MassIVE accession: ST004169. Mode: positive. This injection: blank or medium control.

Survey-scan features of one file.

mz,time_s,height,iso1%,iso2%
229.1988,1568,1.4e4,-,-
96.0576,1568,8.3e3,-,-
284.3306,1570,1.7e4,-,-
170.0558,1570,1.2e4,-,-
150.0773,1570,1.0e4,-,-
134.0599,1570,9.9e3,-,-
212.1276,1570,9.5e3,-,-
229.1453,1570,9.4e3,-,-
114.0937,1570,9.4e3,-,-
158.1902,1572,3.5e4,-,-
681.4830,1572,1.3e4,-,-
112.0620,1572,1.1e4,-,-
184.1080,1572,1.1e4,-,-
231.1588,1572,9.6e3,-,-
203.0812,1572,8.4e3,-,-
133.0759,1574,1.3e4,-,-
84.0449,1574,9.9e3,-,-
709.5141,1574,9.0e3,-,-
227.1274,1576,1.3e4,-,-
262.1432,1576,9.4e3,-,-
133.0988,1578,2.0e4,-,-
610.1828,1578,1.4e4,-,-
137.0457,1578,1.2e4,-,-
119.0853,1578,1.2e4,-,-
83.0634,1580,2.8e4,-,-
174.1851,1580,1.4e4,-,-
241.1431,1580,1.1e4,-,-
432.2367,1580,9.5e3,-,-
228.2319,1582,1.5e4,-,-
261.1593,1582,1.1e4,-,-
198.9943,1582,9.9e3,-,-
217.0829,1582,9.6e3,-,-
171.9845,1584,1.6e4,-,-
155.0701,1584,1.1e4,-,-
118.0819,1586,1.7e4,-,-
250.0507,1586,1.4e4,-,-
386.0929,1586,1.4e4,-,-
181.1222,1586,1.0e4,-,-
226.0832,1588,1.1e4,-,-
267.1586,1588,1.1e4,-,-
132.0655,1590,1.6e4,-,-
107.0705,1590,1.2e4,-,-
261.1306,1590,1.0e4,-,-
167.1008,1592,1.7e4,-,-
135.1015,1592,1.4e4,-,-
162.0760,1592,1.3e4,-,-
142.0973,1592,1.3e4,-,-
87.0922,1592,1.2e4,-,-
83.0635,1594,3.4e4,-,-
149.0822,1594,1.4e4,-,-
238.1798,1594,1.3e4,-,-
182.1539,1594,1.2e4,-,-
84.0579,1596,4.6e4,-,-
344.2273,1596,1.8e4,-,-
103.0505,1596,1.4e4,-,-
140.0454,1596,1.2e4,-,-
330.2633,1596,1.2e4,-,-
197.1647,1598,1.6e4,-,-
127.1118,1598,1.3e4,-,-
159.1572,1598,1.2e4,-,-
118.0695,1598,1.1e4,-,-
118.0500,1600,1.1e4,-,-
140.0817,1602,4.6e4,-,-
166.1167,1602,1.6e4,-,-
155.0474,1602,1.5e4,-,-
149.0233,1602,1.4e4,-,-
215.0942,1602,1.2e4,-,-
216.1591,1602,1.1e4,-,-
217.0831,1604,1.3e4,-,-
132.0807,1604,1.2e4,-,-
119.0856,1604,1.2e4,-,-
213.1122,1604,1.1e4,-,-
97.0652,1604,9.6e3,-,-
230.2476,1606,1.3e4,-,-
240.1436,1606,1.3e4,-,-
70.0658,1606,9.5e3,-,-
316.1750,1607,1.3e4,-,-
204.0108,1607,1.3e4,-,-
158.0963,1607,1.1e4,-,-
82.0423,1609,1.5e4,-,-
222.1122,1609,1.3e4,-,-
208.1079,1609,1.2e4,-,-
114.0940,1611,1.1e4,-,-
152.0998,1611,1.0e4,-,-
96.0576,1611,9.4e3,-,-
163.0864,1613,1.8e4,-,-
250.9873,1613,1.5e4,-,-
124.0827,1613,1.5e4,-,-
198.1123,1613,1.5e4,-,-
209.1283,1613,1.4e4,-,-
170.1537,1613,1.4e4,-,-
180.0443,1613,1.3e4,-,-
218.1022,1613,9.5e3,-,-
144.0807,1615,1.2e4,-,-
314.1463,1615,1.1e4,-,-
244.1328,1615,1.0e4,-,-
137.0458,1617,1.7e4,-,-
235.1802,1617,1.6e4,-,-
173.0919,1617,1.6e4,-,-
179.1259,1617,1.3e4,-,-
118.0818,1619,2.4e4,-,-
145.0719,1619,1.5e4,-,-
261.1594,1619,1.5e4,-,-
197.1282,1619,1.1e4,-,-
283.1743,1619,1.0e4,-,-
206.1398,1621,1.8e4,-,-
193.1432,1621,1.4e4,-,-
267.1586,1623,1.4e4,-,-
190.0502,1623,1.3e4,-,-
180.1381,1623,1.2e4,-,-
300.1801,1625,1.4e4,-,-
201.1231,1625,1.3e4,-,-
132.0808,1625,1.0e4,-,-
98.0604,1625,8.9e3,-,-
144.0655,1627,1.7e4,-,-
229.1988,1627,1.3e4,-,-
184.0968,1627,1.2e4,-,-
136.0644,1627,9.6e3,-,-
266.2321,1629,1.4e4,-,-
213.0939,1629,1.4e4,-,-
260.1488,1629,1.3e4,-,-
135.0665,1629,1.1e4,-,-
287.0993,1629,8.8e3,-,-
231.1589,1631,1.4e4,-,-
224.1279,1631,1.1e4,-,-
192.1017,1631,9.3e3,-,-
140.0704,1633,1.8e4,-,-
114.0552,1633,1.3e4,-,-
222.1486,1633,1.2e4,-,-
84.0813,1635,8.8e4,-,-
118.0820,1635,2.9e4,-,-
217.0830,1635,1.3e4,-,-
103.0506,1635,1.0e4,-,-
171.1014,1635,9.4e3,-,-
212.1053,1637,1.7e4,-,-
261.1305,1637,1.6e4,-,-
211.1076,1637,1.2e4,-,-
133.1012,1637,1.1e4,-,-
131.0564,1637,1.1e4,-,-
118.0906,1639,2.6e4,-,-
166.1168,1639,1.6e4,-,-
182.1174,1639,1.3e4,-,-
173.1000,1639,1.2e4,-,-
209.1029,1639,1.0e4,-,-
288.1926,1639,9.5e3,-,-
251.1537,1641,1.3e4,-,-
267.1588,1641,1.1e4,-,-
189.1132,1641,1.1e4,-,-
170.1538,1641,1.0e4,-,-
336.1801,1641,9.4e3,-,-
164.0702,1641,9.3e3,-,-
83.0640,1643,3.1e4,-,-
118.0913,1643,2.4e4,-,-
135.1169,1643,1.0e4,-,-
182.1539,1643,9.5e3,-,-
83.0634,1645,3.3e4,-,-
130.1638,1645,2.3e4,-,-
119.0849,1645,2.0e4,-,-
246.1334,1645,1.2e4,-,-
158.0962,1645,9.8e3,-,-
214.0989,1647,2.4e4,-,-
130.1535,1647,1.9e4,-,-
127.1118,1647,1.6e4,-,-
432.2375,1647,1.2e4,-,-
127.0739,1647,1.1e4,-,-
91.0546,1647,1.0e4,-,-
147.1127,1649,1.3e4,-,-
240.1434,1649,9.4e3,-,-
330.2030,1651,1.0e4,-,-
130.1639,1653,3.0e4,-,-
365.2063,1653,2.1e4,-,-
185.6267,1653,1.5e4,-,-
91.0588,1653,1.2e4,-,-
202.1436,1653,1.2e4,-,-
224.1853,1653,1.2e4,-,-
213.1123,1653,1.1e4,-,-
245.1127,1653,9.4e3,-,-
118.0831,1654,2.1e4,-,-
209.1534,1654,1.1e4,-,-
174.1488,1656,1.2e4,-,-
106.0529,1656,8.4e3,-,-
84.0813,1658,9.4e4,-,-
225.0867,1658,2.1e4,-,-
130.1539,1660,3.1e4,-,-
140.0704,1660,1.8e4,-,-
260.1489,1660,1.6e4,-,-
401.2470,1660,1.5e4,-,-
214.1072,1660,1.2e4,-,-
336.1799,1662,1.4e4,-,-
193.1432,1664,1.5e4,-,-
134.1175,1664,1.2e4,-,-
82.0423,1666,1.3e4,-,-
154.0494,1666,1.0e4,-,-
368.0627,1668,1.5e4,-,-
171.9845,1670,1.0e4,-,-
217.0068,1672,1.0e4,-,-
